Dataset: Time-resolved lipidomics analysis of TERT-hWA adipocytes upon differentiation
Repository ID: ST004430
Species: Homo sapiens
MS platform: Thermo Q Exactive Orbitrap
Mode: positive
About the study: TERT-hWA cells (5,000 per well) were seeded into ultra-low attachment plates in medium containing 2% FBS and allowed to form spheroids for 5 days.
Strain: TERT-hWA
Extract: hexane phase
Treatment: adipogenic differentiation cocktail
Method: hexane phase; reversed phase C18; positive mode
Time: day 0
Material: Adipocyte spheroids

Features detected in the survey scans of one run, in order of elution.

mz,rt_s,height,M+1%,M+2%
664.4506,609,5.5e4,-,-
518.4294,609,5.3e4,-,-
669.4055,609,4.7e4,-,-
385.1541,609,3.9e4,-,-
443.3352,609,3.6e4,-,-
404.2650,609,3.4e4,-,-
265.1802,609,3.4e4,-,-
294.2644,609,3.4e4,-,-
998.2907,612,1.4e5,98,97
615.4295,612,8.3e4,-,-
334.1864,612,4.7e4,-,-
391.1078,612,4.6e4,-,-
377.3271,612,4.0e4,-,-
420.2603,612,3.9e4,-,-
954.7565,612,3.8e4,-,-
702.5375,612,3.7e4,-,-
283.1757,612,3.4e4,-,-
297.1685,612,3.1e4,-,-
338.3422,612,2.9e4,-,-
555.1773,612,2.7e4,-,-
567.3222,615,5.5e4,-,-
400.9035,615,4.2e4,-,-
560.4235,615,3.7e4,-,-
276.1811,615,3.6e4,-,-
271.2271,615,3.1e4,-,-
569.4003,618,7.1e4,-,-
348.9906,618,6.4e4,-,-
350.9876,618,6.0e4,-,-
257.0999,618,3.4e4,-,-
836.5837,620,1.5e5,69,-
1032.7743,620,4.4e4,-,-
286.2016,620,3.9e4,-,-
283.2260,620,3.6e4,-,-
316.1758,620,3.5e4,-,-
844.7940,620,3.2e4,-,-
672.5003,623,1.1e5,-,-
311.1470,623,6.8e4,-,-
428.1996,623,6.0e4,-,-
964.7864,623,5.3e4,-,-
479.3942,623,4.7e4,-,-
337.2352,623,4.4e4,-,-
325.1997,623,3.5e4,-,-
582.8632,623,3.4e4,-,-
271.1156,626,7.9e4,-,-
269.0747,626,5.7e4,-,-
293.1733,626,5.2e4,-,-
283.1524,626,5.1e4,-,-
352.2336,626,4.9e4,-,-
414.3130,626,4.1e4,-,-
381.1891,626,4.0e4,-,-
257.1366,626,3.9e4,-,-
408.9188,626,3.8e4,-,-
480.3537,626,3.7e4,-,-
265.1426,626,3.6e4,-,-
336.2385,626,3.6e4,-,-
348.2387,626,3.2e4,-,-
736.6096,628,1.9e5,46,-
392.3065,628,1.1e5,-,-
257.1903,628,7.0e4,-,-
313.1623,628,6.9e4,-,-
267.1207,628,6.5e4,-,-
285.1313,628,6.4e4,-,-
339.1419,628,5.5e4,-,-
325.1628,628,5.5e4,-,-
299.1470,628,5.2e4,-,-
548.5055,628,5.0e4,-,-
719.8549,628,4.6e4,-,-
283.1157,628,4.5e4,-,-
343.1734,628,4.3e4,-,-
251.1271,628,4.2e4,-,-
297.1314,628,4.2e4,-,-
253.1423,628,4.1e4,-,-
444.2874,628,3.8e4,-,-
489.8768,628,3.6e4,-,-
271.1898,628,3.0e4,-,-
337.2529,631,1.7e5,-,-
635.4447,631,1.3e5,47,-
518.4578,631,1.2e5,-,-
714.5833,631,1.1e5,-,-
686.5519,631,9.7e4,-,-
700.5675,631,9.4e4,-,-
589.3892,631,8.8e4,-,-
341.1577,631,6.3e4,-,-
329.1576,631,6.0e4,-,-
323.1470,631,4.9e4,-,-
562.5416,631,4.9e4,-,-
295.1157,631,4.8e4,-,-
352.2483,631,3.8e4,-,-
316.2487,631,3.7e4,-,-
406.2445,631,3.5e4,-,-
326.2690,631,3.4e4,-,-
375.0669,631,3.3e4,-,-
470.2466,631,2.9e4,-,-
490.4266,634,1.8e5,39,-
546.4873,634,9.4e4,-,-
813.5078,634,7.4e4,52,-
563.8223,634,4.0e4,-,-
322.2955,634,3.3e4,-,-
319.2846,634,3.0e4,-,-
562.4839,636,1.7e5,30,-
853.3790,636,1.1e5,-,-
520.4738,636,1.1e5,-,-
632.5047,636,9.2e4,-,-
295.1520,636,4.5e4,-,-
740.7654,636,3.3e4,-,-
888.7669,636,3.1e4,-,-
567.4393,639,9.9e4,-,-
384.2082,639,7.3e4,-,-
380.2801,639,5.1e4,-,-
545.4585,639,4.4e4,-,-
320.2436,639,3.6e4,-,-
774.2526,642,1.6e5,-,-
604.3814,644,1.6e5,-,-
499.9054,644,5.6e4,-,-
293.1963,644,4.6e4,-,-
635.8803,644,4.3e4,-,-
708.5947,647,1.4e5,-,-
1077.7199,647,1.2e5,-,-
1070.7563,647,7.7e4,-,-
630.8055,647,7.0e4,-,-
462.1473,647,6.7e4,-,-
578.3742,647,5.4e4,-,-
368.8719,647,4.5e4,-,-
743.3916,650,1.9e5,-,-
777.5694,650,1.7e5,-,-
963.5883,650,1.2e5,-,-
707.4928,650,1.2e5,-,-
835.5243,650,8.7e4,-,-
819.5317,650,6.8e4,-,-
421.8893,650,4.5e4,-,-
400.2335,650,4.4e4,-,-
663.5465,652,1.4e5,-,-
793.5390,652,1.3e5,-,-
889.3965,652,1.3e5,74,-
685.4846,652,1.1e5,-,-
763.5540,652,9.3e4,-,-
579.3808,652,8.8e4,-,-
670.4110,652,7.7e4,-,-
489.3948,652,7.6e4,-,-
541.4510,652,6.0e4,-,-
408.9182,652,5.1e4,-,-
1032.7735,652,4.7e4,-,-
429.3184,652,4.3e4,-,-
283.1904,652,3.8e4,-,-
749.5395,655,1.0e5,-,-
997.5709,655,9.5e4,-,-
393.2890,655,8.8e4,-,-
777.8134,655,6.8e4,-,-
443.3346,655,6.5e4,-,-
295.2269,655,6.1e4,-,-
668.6202,658,7.4e4,-,-
670.1507,658,6.4e4,-,-
849.6026,660,1.2e5,-,-
448.3507,660,4.6e4,-,-
439.8727,660,4.1e4,-,-
252.1812,660,4.0e4,-,-
402.8250,663,6.1e4,-,-
954.7564,663,5.3e4,-,-
545.4575,663,3.9e4,-,-
299.2583,663,3.8e4,-,-
808.5507,666,1.0e5,-,-
566.4793,666,9.3e4,-,-
571.4363,666,5.2e4,-,-
672.7779,666,5.0e4,-,-
594.5108,666,4.3e4,-,-
258.2068,666,3.9e4,-,-
320.2435,668,3.7e4,-,-
1072.3096,671,1.3e5,99,89
576.5572,671,5.3e4,-,-
326.2543,671,3.3e4,-,-
260.1939,671,3.1e4,-,-
518.5154,674,7.9e4,-,-
578.4794,674,4.9e4,-,-
373.1397,674,4.6e4,-,-
303.2897,674,3.9e4,-,-
288.9224,674,3.8e4,-,-
844.7933,674,3.7e4,-,-
257.0998,674,3.7e4,-,-
265.1801,674,3.5e4,-,-
480.3541,674,3.4e4,-,-
515.4135,676,1.7e5,-,-
572.8480,676,8.2e4,-,-
373.0700,676,3.9e4,-,-
300.2538,676,3.5e4,-,-
358.2509,679,1.9e5,-,-
520.5095,679,1.2e5,-,-
576.4768,679,7.4e4,-,-
567.3222,679,6.3e4,-,-
310.2231,679,4.1e4,-,-
283.2259,679,4.0e4,-,-
428.8393,679,3.8e4,-,-
332.9997,679,3.3e4,-,-
625.8500,679,3.2e4,-,-
311.1844,679,3.2e4,-,-
360.2380,679,3.1e4,-,-
699.7964,679,3.0e4,-,-
416.3742,682,1.9e5,-,-
567.4397,682,1.1e5,-,-
360.8509,685,3.8e4,-,-
292.8638,685,3.7e4,-,-
